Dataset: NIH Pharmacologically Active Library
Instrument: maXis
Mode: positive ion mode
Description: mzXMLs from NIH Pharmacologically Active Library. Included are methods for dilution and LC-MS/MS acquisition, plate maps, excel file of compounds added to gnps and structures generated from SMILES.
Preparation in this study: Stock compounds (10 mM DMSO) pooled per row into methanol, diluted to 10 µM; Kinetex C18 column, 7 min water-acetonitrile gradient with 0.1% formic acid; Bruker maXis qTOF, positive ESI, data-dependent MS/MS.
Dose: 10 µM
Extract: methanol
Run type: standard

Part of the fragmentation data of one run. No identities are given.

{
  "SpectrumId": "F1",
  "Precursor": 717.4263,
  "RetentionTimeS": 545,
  "mz": [151.113, 158.953, 190.117, 193.157, 262.153, 263.208, 441.218, 496.272, 497.280, 498.284, 499.285, 515.273, 715.452, 717.417],
  "height": [20, 9, 12, 10, 7, 8, 19, 7, 100, 33, 9, 8, 10, 19]
}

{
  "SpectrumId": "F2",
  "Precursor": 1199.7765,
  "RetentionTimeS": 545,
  "mz": [158.968, 219.173, 226.949, 259.174, 301.179, 537.396, 538.392, 553.394, 661.407, 921.585, 1196.758, 1197.773, 1197.849, 1199.772],
  "height": [7, 16, 11, 12, 10, 9, 8, 10, 7, 9, 11, 16, 9, 100]
}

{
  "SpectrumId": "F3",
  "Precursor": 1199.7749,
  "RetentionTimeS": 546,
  "mz": [120.972, 131.080, 219.176, 220.187, 226.946, 553.384, 554.380, 621.291, 786.369, 871.904, 900.654, 1195.723, 1197.755, 1199.771],
  "height": [10, 10, 14, 9, 20, 12, 9, 9, 10, 9, 10, 12, 34, 100]
}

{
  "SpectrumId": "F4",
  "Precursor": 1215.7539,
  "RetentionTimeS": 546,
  "mz": [158.962, 159.179, 197.078, 226.919, 313.175, 359.024, 430.092, 430.933, 508.163, 553.386, 555.392, 1063.571, 1213.735, 1215.747],
  "height": [20, 24, 20, 26, 23, 31, 18, 28, 17, 35, 18, 19, 59, 100]
}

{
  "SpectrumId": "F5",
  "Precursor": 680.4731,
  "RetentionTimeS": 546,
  "mz": [135.084, 159.018, 281.043, 383.135, 439.207, 495.268, 496.266, 511.262, 516.863, 551.327, 552.340, 607.398, 608.400, 677.448],
  "height": [31, 44, 34, 46, 100, 63, 40, 38, 32, 79, 32, 40, 33, 49]
}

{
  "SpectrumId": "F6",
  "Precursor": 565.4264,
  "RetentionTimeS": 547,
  "mz": [120.998, 158.964, 168.102, 197.126, 268.204, 284.282, 301.135, 341.159, 364.381, 456.865, 562.413, 563.376, 563.891, 565.428],
  "height": [27, 59, 24, 25, 22, 23, 24, 24, 23, 23, 30, 100, 27, 65]
}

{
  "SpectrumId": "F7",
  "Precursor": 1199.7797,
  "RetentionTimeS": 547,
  "mz": [230.997, 311.007, 321.190, 499.839, 635.385, 675.378, 685.428, 692.748, 899.591, 921.608, 973.704, 1195.732, 1197.752, 1199.763],
  "height": [17, 15, 13, 13, 15, 13, 15, 13, 13, 13, 12, 15, 48, 100]
}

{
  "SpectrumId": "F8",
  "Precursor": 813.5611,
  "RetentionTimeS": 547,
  "mz": [122.104, 136.011, 154.095, 161.123, 212.084, 229.949, 265.966, 270.975, 276.871, 336.835, 707.467, 711.421, 720.635, 813.556],
  "height": [51, 57, 58, 47, 54, 56, 47, 48, 60, 86, 48, 51, 62, 100]
}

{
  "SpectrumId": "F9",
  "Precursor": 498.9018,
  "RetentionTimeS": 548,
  "mz": [52.926, 157.107, 158.962, 184.890, 226.947, 236.107, 294.948, 305.221, 317.303, 358.166, 429.141, 443.319, 496.310, 496.357],
  "height": [78, 73, 100, 73, 75, 77, 73, 73, 85, 75, 78, 85, 93, 73]
}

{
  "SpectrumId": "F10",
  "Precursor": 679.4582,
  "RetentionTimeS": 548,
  "mz": [137.092, 215.124, 327.052, 439.206, 468.836, 493.041, 495.269, 511.259, 551.336, 552.337, 608.382, 664.021, 677.476, 679.458],
  "height": [47, 38, 34, 100, 33, 35, 41, 49, 44, 75, 35, 39, 76, 98]
}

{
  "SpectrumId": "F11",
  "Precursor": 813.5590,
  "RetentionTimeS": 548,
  "mz": [149.111, 271.191, 283.258, 312.197, 343.003, 401.965, 407.864, 454.668, 469.923, 477.217, 493.277, 633.430, 783.571, 813.565],
  "height": [29, 27, 27, 25, 25, 28, 23, 23, 23, 22, 42, 24, 22, 100]
}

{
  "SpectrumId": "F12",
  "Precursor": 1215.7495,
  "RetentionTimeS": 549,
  "mz": [176.934, 221.096, 226.957, 256.920, 355.069, 476.891, 497.301, 538.397, 554.380, 686.452, 687.561, 1199.471, 1213.707, 1215.741],
  "height": [21, 21, 32, 23, 25, 31, 20, 19, 29, 21, 20, 20, 24, 100]
}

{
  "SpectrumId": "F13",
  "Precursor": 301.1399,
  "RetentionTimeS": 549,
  "mz": [133.077, 144.099, 156.073, 171.105, 173.114, 182.086, 182.105, 184.114, 185.120, 197.106, 197.957, 198.132, 212.116, 212.233],
  "height": [29, 31, 29, 36, 40, 28, 29, 27, 100, 31, 32, 53, 39, 38]
}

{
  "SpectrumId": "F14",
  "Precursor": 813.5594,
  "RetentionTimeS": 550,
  "mz": [85.915, 121.085, 150.128, 316.109, 368.343, 478.874, 493.273, 538.432, 550.341, 606.787, 625.764, 779.486, 793.501, 813.562],
  "height": [15, 13, 13, 12, 13, 12, 14, 14, 13, 12, 13, 13, 13, 100]
}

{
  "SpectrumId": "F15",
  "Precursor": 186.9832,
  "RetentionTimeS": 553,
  "mz": [92.871, 98.961, 116.974, 118.961, 132.082, 155.062, 156.090, 167.074, 167.800, 169.073, 170.095, 171.082, 171.108, 172.917],
  "height": [39, 100, 50, 41, 36, 31, 38, 32, 35, 44, 73, 31, 30, 32]
}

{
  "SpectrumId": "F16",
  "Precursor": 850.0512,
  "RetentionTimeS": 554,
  "mz": [105.990, 225.955, 322.861, 331.193, 343.224, 431.940, 481.285, 563.968, 604.333, 675.975, 807.991, 808.999, 809.067, 846.601],
  "height": [42, 36, 33, 36, 33, 32, 31, 34, 34, 55, 100, 55, 40, 32]
}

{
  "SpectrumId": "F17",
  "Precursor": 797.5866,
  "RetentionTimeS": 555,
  "mz": [107.972, 133.083, 215.155, 272.865, 334.810, 367.842, 375.204, 393.262, 461.440, 523.932, 544.503, 563.626, 591.988, 797.580],
  "height": [31, 28, 35, 30, 27, 37, 47, 24, 26, 25, 31, 23, 31, 100]
}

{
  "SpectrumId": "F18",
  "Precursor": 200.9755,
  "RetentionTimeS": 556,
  "mz": [54.913, 97.950, 137.062, 142.930, 149.064, 159.098, 169.074, 172.112, 182.914, 183.102, 184.076, 184.097, 185.098, 190.770],
  "height": [41, 57, 40, 48, 40, 45, 49, 62, 49, 42, 42, 100, 49, 44]
}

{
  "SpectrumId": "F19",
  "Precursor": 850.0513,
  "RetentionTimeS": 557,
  "mz": [359.953, 410.235, 431.944, 491.482, 557.143, 593.864, 648.247, 661.458, 694.703, 708.101, 722.607, 807.992, 809.002, 810.104],
  "height": [20, 22, 22, 21, 27, 23, 29, 23, 20, 27, 20, 100, 26, 20]
}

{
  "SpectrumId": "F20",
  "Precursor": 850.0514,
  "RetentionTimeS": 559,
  "mz": [135.860, 173.994, 213.992, 217.949, 251.939, 274.884, 312.911, 374.868, 515.986, 542.049, 563.956, 675.967, 737.011, 807.996],
  "height": [20, 17, 18, 15, 17, 16, 16, 16, 17, 15, 26, 16, 16, 100]
}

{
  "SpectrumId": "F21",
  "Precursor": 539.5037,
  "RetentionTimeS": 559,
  "mz": [150.961, 158.918, 186.990, 297.811, 304.922, 321.927, 339.945, 350.992, 377.891, 382.798, 413.961, 451.490, 453.959, 482.985],
  "height": [41, 44, 49, 46, 72, 100, 45, 50, 41, 48, 48, 50, 47, 43]
}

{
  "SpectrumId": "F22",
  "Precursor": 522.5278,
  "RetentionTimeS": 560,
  "mz": [62.095, 140.921, 158.922, 205.769, 226.919, 232.940, 247.943, 337.372, 350.918, 354.851, 420.334, 435.820, 442.490, 476.091],
  "height": [66, 100, 65, 65, 66, 81, 100, 90, 65, 69, 84, 72, 74, 69]
}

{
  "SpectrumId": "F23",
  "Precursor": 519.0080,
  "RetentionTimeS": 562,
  "mz": [95.006, 102.092, 103.957, 170.939, 202.106, 229.915, 264.957, 284.184, 326.271, 413.937, 424.474, 433.327, 443.788, 445.215],
  "height": [89, 82, 73, 94, 82, 73, 73, 90, 100, 76, 79, 98, 81, 90]
}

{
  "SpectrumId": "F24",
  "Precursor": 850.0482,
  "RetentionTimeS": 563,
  "mz": [146.897, 158.923, 175.987, 232.937, 275.112, 362.897, 407.181, 411.829, 492.197, 658.697, 670.590, 808.001, 808.984, 810.005],
  "height": [25, 24, 32, 32, 24, 25, 33, 25, 25, 25, 29, 100, 61, 26]
}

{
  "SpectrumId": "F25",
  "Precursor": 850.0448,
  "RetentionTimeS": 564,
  "mz": [171.987, 255.992, 291.257, 548.425, 563.966, 567.687, 585.705, 587.962, 676.005, 701.280, 708.085, 731.407, 808.002, 808.999],
  "height": [36, 36, 52, 48, 60, 51, 37, 53, 36, 36, 45, 63, 100, 68]
}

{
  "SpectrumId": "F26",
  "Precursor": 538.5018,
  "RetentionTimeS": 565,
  "mz": [112.986, 157.096, 168.983, 287.762, 292.821, 330.965, 390.335, 395.472, 408.375, 433.480, 438.738, 442.479, 442.527, 507.499],
  "height": [53, 51, 60, 51, 54, 57, 52, 52, 53, 51, 61, 55, 51, 100]
}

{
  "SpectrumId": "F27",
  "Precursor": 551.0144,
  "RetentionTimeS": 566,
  "mz": [115.959, 117.957, 133.972, 151.977, 166.939, 215.982, 390.846, 407.297, 416.767, 429.726, 437.213, 497.452, 503.280, 512.339],
  "height": [100, 62, 53, 37, 43, 42, 38, 38, 43, 43, 47, 45, 43, 35]
}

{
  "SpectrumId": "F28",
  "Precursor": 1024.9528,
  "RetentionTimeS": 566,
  "mz": [95.014, 101.954, 141.956, 221.075, 235.095, 536.286, 746.116, 767.557, 926.124, 944.020, 985.947, 1001.941, 1002.939, 1011.938],
  "height": [39, 44, 36, 37, 36, 35, 37, 43, 37, 38, 51, 100, 57, 65]
}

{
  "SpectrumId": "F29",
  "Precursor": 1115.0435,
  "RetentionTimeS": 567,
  "mz": [48.001, 116.936, 165.068, 192.016, 194.035, 195.044, 196.032, 197.043, 204.022, 632.358, 743.465, 922.020, 958.189, 963.995],
  "height": [11, 12, 11, 13, 100, 20, 36, 13, 10, 14, 17, 12, 10, 11]
}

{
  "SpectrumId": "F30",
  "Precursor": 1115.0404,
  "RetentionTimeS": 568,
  "mz": [192.018, 194.036, 195.042, 196.035, 204.033, 656.324, 750.085, 752.949, 775.712, 908.613, 915.206, 922.032, 937.887, 943.974],
  "height": [17, 100, 20, 22, 28, 13, 16, 15, 23, 13, 23, 16, 13, 14]
}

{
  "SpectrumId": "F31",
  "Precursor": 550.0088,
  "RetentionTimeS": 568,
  "mz": [115.960, 183.961, 207.067, 229.921, 247.929, 249.001, 250.906, 259.924, 298.925, 299.927, 321.934, 340.931, 410.908, 489.195],
  "height": [100, 33, 28, 42, 37, 29, 44, 29, 41, 34, 52, 36, 28, 30]
}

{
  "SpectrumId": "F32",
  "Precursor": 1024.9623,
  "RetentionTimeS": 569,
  "mz": [120.082, 439.864, 536.355, 556.847, 707.207, 784.807, 841.831, 953.556, 968.747, 983.936, 1001.932, 1003.952, 1011.937, 1014.008],
  "height": [41, 54, 42, 46, 40, 44, 38, 39, 42, 38, 55, 100, 41, 38]
}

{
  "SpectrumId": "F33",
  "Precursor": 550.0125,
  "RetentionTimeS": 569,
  "mz": [95.008, 115.960, 117.962, 119.947, 131.952, 150.978, 173.997, 210.923, 229.932, 267.158, 340.916, 431.953, 442.749, 545.960],
  "height": [15, 100, 38, 16, 16, 15, 17, 15, 19, 15, 15, 15, 15, 20]
}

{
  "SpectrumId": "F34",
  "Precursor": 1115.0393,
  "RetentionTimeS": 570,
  "mz": [149.013, 176.027, 191.092, 192.021, 193.109, 194.034, 195.987, 196.035, 198.116, 427.365, 430.762, 721.500, 822.135, 1019.905],
  "height": [15, 22, 16, 14, 13, 100, 15, 47, 12, 16, 13, 12, 18, 13]
}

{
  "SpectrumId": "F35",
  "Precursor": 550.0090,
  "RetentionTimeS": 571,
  "mz": [115.960, 119.959, 133.973, 164.945, 166.937, 217.994, 229.920, 232.894, 258.966, 306.857, 348.971, 380.279, 390.091, 391.350],
  "height": [100, 38, 45, 36, 37, 26, 33, 24, 28, 24, 32, 28, 25, 33]
}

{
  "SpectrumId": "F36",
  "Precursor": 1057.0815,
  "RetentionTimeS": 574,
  "mz": [86.007, 158.028, 403.067, 445.299, 520.784, 716.579, 779.652, 818.708, 866.745, 879.961, 898.902, 943.986, 949.743, 1021.964],
  "height": [38, 32, 33, 44, 29, 31, 32, 36, 34, 25, 27, 100, 37, 50]
}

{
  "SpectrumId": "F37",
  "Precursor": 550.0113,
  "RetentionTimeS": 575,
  "mz": [113.970, 115.959, 117.956, 229.924, 247.927, 248.913, 249.003, 254.971, 344.937, 368.140, 389.812, 411.950, 451.482, 477.973],
  "height": [19, 100, 30, 26, 19, 20, 21, 20, 19, 20, 22, 28, 19, 20]
}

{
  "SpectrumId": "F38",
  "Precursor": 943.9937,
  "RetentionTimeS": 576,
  "mz": [169.086, 317.200, 342.189, 432.813, 591.756, 639.752, 657.982, 659.699, 666.155, 676.236, 793.630, 819.814, 828.951, 833.783],
  "height": [56, 75, 86, 100, 75, 70, 83, 63, 94, 81, 70, 63, 65, 63]
}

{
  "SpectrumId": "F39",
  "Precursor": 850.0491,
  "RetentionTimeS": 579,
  "mz": [238.962, 247.934, 258.210, 319.957, 451.950, 607.552, 675.984, 687.983, 694.766, 760.230, 808.001, 808.094, 808.988, 809.985],
  "height": [23, 16, 16, 19, 17, 17, 35, 17, 18, 17, 100, 17, 29, 19]
}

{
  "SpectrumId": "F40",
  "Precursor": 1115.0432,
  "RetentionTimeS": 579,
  "mz": [63.074, 143.821, 151.943, 158.945, 176.014, 192.020, 194.034, 195.037, 196.034, 225.979, 490.803, 511.605, 577.383, 1045.352],
  "height": [10, 10, 8, 14, 9, 10, 100, 15, 46, 8, 8, 9, 9, 11]
}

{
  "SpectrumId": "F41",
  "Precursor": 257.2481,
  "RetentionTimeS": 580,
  "mz": [119.956, 149.904, 158.923, 167.916, 170.019, 171.108, 172.912, 177.910, 178.930, 184.122, 195.920, 199.132, 229.077, 234.958],
  "height": [45, 39, 47, 46, 38, 37, 54, 36, 100, 52, 46, 61, 40, 37]
}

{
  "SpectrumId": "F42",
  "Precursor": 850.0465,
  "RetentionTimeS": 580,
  "mz": [271.942, 299.921, 451.955, 460.991, 523.017, 533.878, 615.836, 675.965, 676.039, 736.276, 798.594, 806.663, 808.000, 808.991],
  "height": [18, 26, 16, 16, 15, 15, 16, 29, 16, 18, 20, 23, 100, 37]
}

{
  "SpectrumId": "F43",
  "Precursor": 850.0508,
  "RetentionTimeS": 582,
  "mz": [245.948, 258.966, 335.940, 357.947, 389.973, 586.308, 601.050, 648.394, 676.994, 695.978, 807.993, 809.000, 809.982, 813.705],
  "height": [19, 14, 15, 15, 17, 16, 20, 17, 15, 15, 100, 23, 13, 16]
}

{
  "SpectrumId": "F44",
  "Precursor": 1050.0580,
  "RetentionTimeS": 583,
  "mz": [129.055, 331.019, 480.203, 568.399, 625.903, 648.658, 676.479, 679.672, 696.529, 712.732, 815.096, 931.073, 1005.912, 1034.723],
  "height": [100, 43, 40, 37, 43, 39, 42, 48, 51, 43, 55, 39, 43, 47]
}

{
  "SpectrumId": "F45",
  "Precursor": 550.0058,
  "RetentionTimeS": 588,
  "mz": [68.007, 95.009, 115.901, 115.960, 133.974, 182.874, 238.956, 308.246, 321.919, 334.093, 386.831, 472.934, 497.026, 545.939],
  "height": [41, 46, 39, 100, 70, 58, 38, 38, 61, 43, 37, 43, 47, 43]
}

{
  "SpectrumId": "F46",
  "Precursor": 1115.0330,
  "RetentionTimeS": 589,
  "mz": [56.892, 165.009, 170.126, 192.016, 193.087, 194.037, 195.038, 196.032, 197.039, 197.075, 204.034, 595.330, 810.993, 922.014],
  "height": [27, 25, 29, 25, 23, 94, 22, 100, 34, 34, 30, 27, 25, 25]
}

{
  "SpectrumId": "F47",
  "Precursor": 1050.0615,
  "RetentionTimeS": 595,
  "mz": [48.934, 49.987, 114.106, 124.997, 129.053, 387.920, 533.184, 554.932, 662.974, 715.285, 853.862, 942.489, 944.029, 1006.966],
  "height": [28, 41, 53, 47, 100, 35, 30, 35, 31, 36, 33, 33, 32, 35]
}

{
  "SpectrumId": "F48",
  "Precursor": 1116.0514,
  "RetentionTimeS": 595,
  "mz": [132.927, 194.034, 195.030, 196.036, 197.067, 198.108, 202.021, 347.863, 560.973, 891.155, 920.325, 958.528, 985.814, 1003.811],
  "height": [47, 100, 29, 92, 29, 33, 45, 35, 32, 32, 32, 38, 32, 33]
}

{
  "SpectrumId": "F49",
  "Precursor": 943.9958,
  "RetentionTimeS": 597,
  "mz": [132.987, 158.958, 395.479, 424.859, 443.490, 451.469, 498.504, 606.840, 635.755, 661.965, 888.934, 901.965, 922.040, 943.991],
  "height": [38, 35, 35, 31, 34, 43, 30, 32, 38, 32, 32, 40, 33, 100]
}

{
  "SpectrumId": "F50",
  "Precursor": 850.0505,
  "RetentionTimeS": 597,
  "mz": [175.993, 240.840, 245.929, 287.020, 348.981, 500.991, 543.968, 667.491, 675.959, 689.194, 695.972, 808.003, 808.996, 809.956],
  "height": [32, 26, 26, 35, 34, 27, 40, 35, 38, 31, 26, 100, 44, 28]
}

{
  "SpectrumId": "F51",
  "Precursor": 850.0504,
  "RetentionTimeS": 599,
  "mz": [107.968, 143.984, 299.938, 317.938, 359.949, 460.987, 515.407, 563.964, 580.270, 652.708, 675.977, 773.778, 808.000, 809.006],
  "height": [12, 12, 12, 14, 16, 14, 14, 16, 12, 13, 15, 12, 100, 40]
}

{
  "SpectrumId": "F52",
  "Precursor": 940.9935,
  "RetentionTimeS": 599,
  "mz": [392.859, 507.481, 508.023, 597.502, 657.390, 657.977, 669.998, 718.402, 733.632, 770.747, 840.451, 901.981, 922.007, 940.980],
  "height": [73, 100, 69, 67, 96, 65, 57, 61, 59, 71, 63, 65, 96, 75]
}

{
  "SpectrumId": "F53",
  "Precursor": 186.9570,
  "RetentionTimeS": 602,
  "mz": [84.955, 97.966, 98.964, 99.966, 100.936, 116.971, 118.938, 122.957, 128.958, 154.974, 155.070, 163.910, 163.943, 168.926],
  "height": [41, 100, 46, 43, 39, 38, 37, 34, 61, 37, 58, 58, 41, 36]
}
